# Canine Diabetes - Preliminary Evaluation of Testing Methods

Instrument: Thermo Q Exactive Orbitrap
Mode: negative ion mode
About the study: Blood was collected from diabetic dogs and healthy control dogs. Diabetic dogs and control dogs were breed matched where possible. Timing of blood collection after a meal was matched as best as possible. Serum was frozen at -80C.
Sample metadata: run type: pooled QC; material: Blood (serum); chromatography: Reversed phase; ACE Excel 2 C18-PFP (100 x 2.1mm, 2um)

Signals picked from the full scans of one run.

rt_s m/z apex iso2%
138 89.077 3.9e4 -
138 257.819 4.5e4 -
138 255.822 3.6e4 -
141 89.075 5.5e4 -
143 92.007 2.0e5 -
143 88.899 6.0e4 -
143 89.077 3.0e4 -
143 100.988 1.2e5 -
143 197.808 3.0e4 -
145 89.075 5.7e4 -
146 231.978 2.9e4 -
147 89.077 4.1e4 -
147 208.947 4.0e4 -
150 124.007 3.7e4 -
151 148.955 1.0e5 -
151 221.941 8.2e4 -
151 178.884 6.7e4 -
151 90.980 3.3e4 -
151 162.839 1.9e5 -
151 88.899 4.6e4 -
151 97.004 2.9e4 -
152 89.075 6.6e4 -
152 88.901 4.2e4 -
152 160.842 2.1e5 -
153 282.038 3.3e4 -
153 231.895 2.9e4 -
153 92.007 2.0e5 -
153 164.836 6.1e4 -
154 101.007 3.0e4 -
154 88.966 2.1e5 -
154 150.963 8.3e4 -
155 144.977 3.4e4 -
156 90.980 3.2e4 -
157 257.819 3.0e4 -
157 397.053 2.9e4 -
157 231.931 2.9e4 -
158 328.907 3.6e4 -
159 255.822 3.0e4 -
159 390.036 4.1e4 -
159 391.032 1.6e5 -
159 89.075 4.1e4 -
160 92.007 2.0e5 -
160 118.992 3.1e4 -
162 88.967 1.8e5 -
162 184.970 2.9e4 -
163 88.899 4.1e4 -
163 89.075 4.2e4 -
164 92.007 2.1e5 -
165 89.075 3.8e4 -
165 94.994 2.9e4 -
166 92.007 2.0e5 -
168 92.007 1.9e5 -
170 88.899 3.5e4 -
170 89.011 2.0e5 -
170 89.075 5.8e4 -
170 144.977 3.1e4 -
171 92.007 2.1e5 -
171 90.980 3.4e4 -
171 100.988 1.2e5 -
173 178.978 4.9e4 -
173 89.075 5.2e4 -
174 88.899 5.9e4 -
174 263.939 2.9e4 -
174 89.077 3.1e4 -
175 344.880 5.0e4 -
175 322.898 1.5e5 -
176 256.955 4.1e4 -
176 89.011 1.8e5 -
177 92.007 2.0e5 -
177 203.983 3.1e4 -
177 255.822 3.0e4 -
177 89.075 6.9e4 -
179 202.941 1.8e5 -
179 162.988 3.7e4 -
179 308.915 3.2e4 -
180 88.899 4.4e4 -
181 232.974 1.1e5 -
182 88.899 4.1e4 -
185 92.007 2.1e5 -
186 184.970 3.6e4 -
187 89.075 4.8e4 -
187 157.979 3.4e4 -
187 88.899 3.1e4 -
191 88.899 3.9e4 -
191 117.019 2.9e4 -
191 170.942 3.3e4 -
192 89.075 4.2e4 -
192 99.008 3.0e4 -
193 88.966 2.2e5 -
194 92.007 2.1e5 -
196 352.931 3.3e4 -
197 256.901 3.0e4 -
197 257.819 2.9e4 -
198 88.966 2.0e5 -
198 89.075 5.9e4 -
198 88.901 4.6e4 -
199 92.007 2.1e5 -
200 118.992 3.3e4 -
200 88.899 5.0e4 -
201 100.988 1.3e5 -
201 144.978 4.0e4 -
201 111.973 3.2e4 -
201 248.087 3.1e4 -
202 248.054 6.9e4 -
202 180.066 2.1e5 -
202 132.995 7.7e4 -
202 210.972 5.2e4 -
202 92.007 2.0e5 -
202 254.074 1.2e5 -
203 316.044 4.0e4 -
203 266.945 3.8e4 -
203 117.019 3.6e4 -
203 119.947 3.4e4 -
203 97.004 3.2e4 -
204 298.917 1.6e5 -
204 88.901 3.5e4 -
205 120.002 2.9e4 -
205 89.075 5.2e4 -
206 90.980 3.4e4 -
206 222.947 7.8e4 -
206 92.007 2.1e5 -
206 115.999 3.4e4 -
206 144.945 3.0e4 -
206 88.899 5.1e4 -
207 89.077 3.6e4 -
207 138.965 3.3e4 -
207 92.007 1.8e5 -
211 257.819 3.0e4 -
211 255.822 2.9e4 -
212 92.007 2.1e5 -
212 89.011 2.1e5 -
213 92.007 2.1e5 -
216 92.007 2.1e5 -
218 90.980 3.4e4 -
218 88.899 4.8e4 -
218 89.075 6.5e4 -
219 92.007 2.3e5 -
221 89.075 5.4e4 -
222 178.978 5.2e4 -
225 92.007 2.2e5 -
226 148.025 2.9e4 -
226 90.980 3.4e4 -
227 312.942 2.3e5 -
227 196.920 8.2e4 -
227 92.007 2.1e5 -
227 254.028 3.0e4 -
228 88.899 6.5e4 -
228 210.038 6.1e4 -
229 164.836 4.3e4 -
229 178.978 3.8e4 -
229 88.901 3.7e4 -
230 92.007 1.9e5 -
231 257.819 3.0e4 -
231 89.011 2.1e5 -
232 92.007 2.2e5 -
232 89.075 7.5e4 -
233 92.007 2.1e5 -
233 89.076 4.9e4 -
233 178.978 4.5e4 -
234 89.075 6.6e4 -
234 255.822 3.1e4 -
235 115.999 3.1e4 -
237 263.939 3.2e4 -
238 219.949 3.2e4 -
242 92.007 2.1e5 -
243 92.007 2.1e5 -
243 89.075 7.8e4 -
243 88.899 7.7e4 -
244 88.901 5.8e4 -
246 255.822 3.1e4 -
247 100.988 1.4e5 -
248 328.907 3.3e4 -
248 178.978 4.3e4 -
248 172.970 4.8e4 -
249 424.920 4.6e4 -
249 255.822 2.9e4 -
249 88.900 4.5e4 -
249 144.978 3.7e4 -
250 89.011 2.1e5 -
251 92.007 1.9e5 -
252 206.972 3.3e4 -
253 92.007 2.2e5 -
254 178.978 4.1e4 -
254 184.970 3.5e4 -
254 88.899 7.3e4 -
254 89.075 8.0e4 -
255 88.901 4.9e4 -
255 92.007 2.0e5 -
258 92.007 2.1e5 -
258 94.994 3.0e4 -
258 90.980 3.3e4 -
259 89.011 2.0e5 -
260 92.007 2.1e5 -
260 530.880 3.5e4 -
261 92.007 2.0e5 -
262 118.987 6.8e4 -
262 178.978 4.6e4 -
262 88.899 4.3e4 -
262 89.075 5.1e4 -
263 90.980 3.3e4 -
265 92.007 2.3e5 -
267 257.819 3.0e4 -
267 178.978 4.6e4 -
268 91.026 3.8e4 -
268 89.075 8.3e4 -
268 238.892 3.1e4 -
269 222.936 8.9e4 -
269 90.980 3.4e4 -
270 92.007 2.2e5 -
270 88.899 6.7e4 -
270 89.077 4.0e4 -
270 231.894 3.0e4 -
273 134.994 2.2e5 -
273 144.978 3.1e4 -
275 88.899 6.4e4 -
275 89.077 5.3e4 -
275 88.901 4.8e4 -
275 92.007 2.1e5 -
277 180.999 3.2e4 -
278 178.978 4.1e4 -
279 90.980 3.3e4 -
280 246.970 4.5e4 -
282 268.952 5.7e4 -
282 330.923 4.1e4 -
283 90.981 3.2e4 -
284 92.007 2.2e5 -
284 202.969 5.6e4 -
285 89.075 8.5e4 -
285 88.899 7.3e4 -
285 88.901 6.6e4 -
286 312.895 3.9e4 -
286 178.978 4.5e4 -
288 255.822 3.0e4 -
288 92.007 2.0e5 -
289 88.899 4.1e4 -
290 89.075 6.3e4 -
291 90.980 3.0e4 -
291 100.988 1.4e5 -
292 248.960 3.3e4 -
293 186.965 1.7e5 -
293 216.930 1.1e5 -
293 240.910 7.0e4 -
293 208.917 5.4e4 -
294 170.942 4.0e4 -
294 284.917 5.6e4 -
295 92.007 2.2e5 -
295 89.075 8.7e4 -
296 88.899 8.4e4 -
296 89.077 4.5e4 -
298 178.978 4.9e4 -
299 92.007 2.1e5 -
299 278.980 4.5e4 -
299 91.026 3.4e4 -
299 93.008 1.2e5 -
300 252.907 2.9e4 -
301 204.979 9.8e4 -
302 92.007 2.1e5 -
302 307.929 7.3e4 -
302 144.977 3.3e4 -
304 90.981 3.4e4 -
304 530.880 3.3e4 -
305 374.913 4.4e4 -
306 100.988 1.3e5 -
306 92.007 2.0e5 -
306 184.970 3.8e4 -
307 231.978 3.1e4 -
308 92.007 2.1e5 -
309 257.819 3.0e4 -
310 89.011 2.1e5 -
310 88.966 2.0e5 -
310 92.007 1.9e5 -
311 128.980 7.5e4 -
311 88.899 4.6e4 -
311 90.980 3.1e4 -
311 89.075 5.3e4 -
311 117.986 1.9e5 -
312 328.907 4.1e4 -
312 418.903 1.6e5 -
312 90.981 3.0e4 -
313 100.988 1.2e5 -
313 138.965 3.9e4 -
313 92.007 2.1e5 -
314 144.977 3.7e4 -
314 92.007 2.2e5 -
315 334.921 8.4e4 -
315 180.999 3.4e4 -
318 88.899 7.4e4 -
318 90.981 3.3e4 -
318 89.075 8.0e4 -
318 89.077 5.1e4 -
318 88.901 4.7e4 -
319 100.988 1.2e5 -
321 170.942 3.0e4 -
323 219.949 2.9e4 -
323 92.007 2.0e5 -
323 89.075 5.5e4 -
324 88.901 3.7e4 -
324 92.007 2.1e5 -
324 152.958 3.3e4 -
324 328.907 3.2e4 -
325 100.988 1.3e5 -
325 117.019 2.9e4 -
327 92.007 2.0e5 -
327 88.899 4.4e4 -
331 92.007 2.1e5 -
332 178.978 3.5e4 -
332 89.011 2.2e5 -
332 91.027 3.1e4 -
332 88.899 5.6e4 -
333 89.075 6.3e4 -
333 88.901 5.5e4 -
333 134.865 2.9e4 -
334 93.008 1.0e5 -
336 89.075 5.2e4 -
336 88.899 3.5e4 -
336 92.007 2.0e5 -
338 92.007 2.2e5 -
339 88.899 4.8e4 -
340 93.007 9.9e4 -
341 89.076 3.5e4 -
342 92.007 2.1e5 -
343 89.010 2.3e5 -
346 92.007 2.2e5 -
346 205.035 3.1e4 -
348 92.007 2.2e5 -
349 88.966 2.0e5 -
352 100.988 8.5e4 -
352 211.981 4.1e4 -
352 90.980 3.7e4 -
353 89.075 5.7e4 -
353 88.899 4.1e4 -
354 101.007 5.9e4 -
355 91.026 3.6e4 -
355 100.988 8.2e4 -
356 92.025 1.2e5 -
356 115.999 6.5e4 -
356 90.980 3.4e4 -
356 89.024 1.4e5 -
356 189.999 6.2e4 -
357 92.007 2.2e5 -
358 92.025 1.3e5 -
358 174.004 5.0e4 -
358 88.901 3.1e4 -
359 88.966 1.8e5 -
359 88.899 3.0e4 -
360 127.999 5.5e4 -
360 92.025 1.4e5 -
362 92.007 2.3e5 -
362 90.980 3.5e4 -
363 92.025 1.5e5 -
363 149.009 5.7e4 -
364 89.075 3.3e4 -
364 92.025 1.6e5 -
365 91.026 3.7e4 -
368 148.944 4.8e4 -
369 92.025 1.6e5 -
369 92.007 2.0e5 -
370 92.025 1.6e5 -
370 90.981 3.4e4 -
371 89.010 1.3e5 -
371 146.010 8.5e4 -
373 92.025 1.9e5 -
373 86.007 4.0e4 -
374 89.010 1.3e5 -
374 115.015 6.1e4 -
374 231.955 4.6e4 -
374 88.899 3.5e4 -
375 92.025 2.0e5 -
375 99.020 1.2e5 -
375 89.075 3.7e4 -
375 368.037 2.9e4 -
376 142.015 8.2e4 -
376 294.030 5.4e4 -
376 160.025 4.4e4 -
376 169.088 3.3e4 -
376 238.079 1.8e5 -
376 300.049 1.3e5 -
376 97.004 1.1e5 -
376 232.059 9.7e4 -
376 316.022 4.2e4 -
376 138.031 1.0e5 -
376 118.015 1.6e5 -
376 89.010 1.4e5 -
376 187.036 7.7e4 -
377 99.020 1.2e5 -
377 93.007 1.0e5 -
377 155.010 6.3e4 -
377 231.026 4.1e4 -
377 112.004 1.4e5 -
377 148.025 1.1e5 -
377 144.030 7.9e4 -
377 158.009 6.5e4 -
377 201.015 6.1e4 -
377 185.020 3.6e4 -
377 75.008 1.8e5 -
377 103.015 1.4e5 -
377 132.030 1.3e5 -
377 139.015 6.7e4 -
377 215.031 3.3e4 -
378 92.025 2.1e5 -
